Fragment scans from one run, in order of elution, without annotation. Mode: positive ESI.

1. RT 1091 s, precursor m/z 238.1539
  238.1502(100)
  238.1568(37)
  84.0861(16)
  84.0783(10)
  196.1171(10)
  196.1369(10)
  196.9193(10)
  221.1505(10)
  59.0642(5)
  128.0907(5)
  131.1551(5)
  137.0333(5)
  154.0963(5)
  161.0214(5)
  161.0967(5)
  161.1146(5)
  221.1925(5)

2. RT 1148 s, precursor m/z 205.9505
  150.0261(100)
  146.9204(48)
  150.0192(43)
  146.9153(38)
  149.0189(38)
  149.0258(38)
  205.9542(38)

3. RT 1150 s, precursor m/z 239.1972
  89.0585(100)
  89.0652(100)
  133.0824(100)
  197.0912(100)
  239.1950(100)
  84.0807(65)
  133.0791(65)
  169.0998(65)
  170.0824(65)
  221.0259(32)
  221.1708(32)
  222.1595(32)

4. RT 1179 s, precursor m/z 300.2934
  283.1765(100)
  283.1669(61)
  283.1717(61)
  283.1860(28)
  283.1622(22)
  133.0829(17)
  300.2967(17)
  89.0588(11)
  240.9803(11)

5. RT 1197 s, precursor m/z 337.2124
  337.2154(100)
  337.2076(79)
  59.0610(47)
  59.0719(21)

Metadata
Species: Homo sapiens
Preparation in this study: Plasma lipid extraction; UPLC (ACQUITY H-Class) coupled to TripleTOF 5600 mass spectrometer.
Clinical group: healthy control
Material: plasma
Data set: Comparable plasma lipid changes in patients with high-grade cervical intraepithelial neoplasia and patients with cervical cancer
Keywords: Cervical cancer, Lipid metabolism
